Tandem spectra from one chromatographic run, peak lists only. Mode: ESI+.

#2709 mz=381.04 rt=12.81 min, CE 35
[311.98, 325] [313.00, 999]

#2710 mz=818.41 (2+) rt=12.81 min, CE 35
[472.31, 76] [554.16, 60] [571.24, 125] [642.37, 69] [665.84, 262] [666.50, 82] [679.98, 833] [687.98, 194] [722.60, 204] [727.53, 66] [736.52, 986] [744.35, 194] [764.00, 55] [777.97, 712] [786.38, 999] [787.00, 523] [801.00, 301] [808.39, 83] [994.34, 157] [1065.49, 379] [1066.53, 120] [1164.53, 556] [1165.46, 302] [1221.02, 50] [1221.62, 161] [1222.56, 97] [1358.59, 102] [1359.54, 61]

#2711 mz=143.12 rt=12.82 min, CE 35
[57.14, 31] [69.03, 27] [71.08, 89] [83.14, 55] [85.10, 20] [97.12, 145] [99.15, 30] [102.02, 543] [107.25, 46] [115.19, 55] [120.04, 28] [122.54, 314] [125.07, 999] [131.36, 125] [134.05, 133]

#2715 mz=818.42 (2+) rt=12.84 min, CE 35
[472.11, 80] [642.16, 40] [665.87, 124] [666.50, 57] [680.00, 550] [687.97, 69] [722.59, 112] [727.53, 39] [736.25, 430] [736.86, 230] [744.31, 162] [777.79, 508] [778.52, 174] [786.53, 999] [795.85, 43] [801.07, 220] [808.40, 64] [994.47, 67] [995.50, 57] [1065.46, 145] [1066.57, 78] [1136.58, 39] [1164.54, 454] [1165.47, 172] [1221.42, 140] [1222.51, 56] [1358.66, 51] [1359.72, 44]

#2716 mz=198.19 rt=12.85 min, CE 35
[67.07, 156] [69.11, 497] [71.10, 151] [72.02, 91] [79.15, 162] [81.16, 369] [83.10, 999] [85.20, 122] [86.08, 163] [93.12, 380] [95.18, 366] [96.54, 153] [97.17, 595] [100.23, 267] [107.13, 509] [109.07, 119] [111.18, 308] [114.20, 269] [121.21, 570] [125.25, 252] [128.26, 290] [135.20, 161] [137.93, 80] [139.17, 157] [156.23, 118] [163.18, 196] [180.26, 239] [181.14, 37]

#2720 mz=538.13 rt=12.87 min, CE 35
[231.08, 68] [306.09, 126] [317.10, 55] [333.99, 999] [409.07, 589] [520.13, 114]

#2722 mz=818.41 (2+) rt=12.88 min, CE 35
[415.22, 38] [472.31, 51] [571.31, 35] [666.02, 183] [680.01, 534] [687.82, 64] [722.56, 117] [727.53, 64] [736.62, 666] [744.31, 99] [745.02, 78] [764.32, 44] [778.00, 528] [786.57, 999] [800.88, 165] [801.64, 95] [808.47, 51] [994.44, 81] [995.51, 49] [1065.39, 145] [1066.45, 65] [1136.55, 51] [1164.55, 358] [1165.49, 152] [1221.50, 144] [1222.57, 78] [1358.59, 90] [1359.51, 35]

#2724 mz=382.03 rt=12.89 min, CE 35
[313.91, 999]

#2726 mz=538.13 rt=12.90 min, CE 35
[231.16, 75] [306.01, 144] [317.07, 61] [334.01, 999] [409.08, 680] [520.08, 114]

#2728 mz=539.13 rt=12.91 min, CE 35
[231.01, 82] [232.12, 63] [306.07, 71] [307.19, 122] [317.02, 32] [318.10, 70] [334.02, 667] [335.03, 999] [409.08, 281] [410.09, 678] [521.09, 132]

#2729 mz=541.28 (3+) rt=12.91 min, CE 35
[336.04, 20] [337.02, 23] [412.11, 23] [491.31, 127] [497.70, 22] [509.69, 89] [525.79, 47] [680.00, 44] [736.50, 999] [737.46, 27]

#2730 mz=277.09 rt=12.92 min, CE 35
[86.98, 66] [115.07, 999] [137.04, 96] [175.08, 91] [177.20, 161] [203.21, 36] [219.03, 31] [221.12, 66] [231.25, 45] [233.32, 23] [235.20, 591] [236.22, 25] [259.18, 110]

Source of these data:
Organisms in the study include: Solanum lycopersicum, Solanum peruvianum, Solanum pennellii, Solanum galapagense
Mass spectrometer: LTQ-FT (Thermo Fisher Scientific)
Sample: organism: Solanum lycopersicum; tissue: fruit; cultivar: Furikoma
Data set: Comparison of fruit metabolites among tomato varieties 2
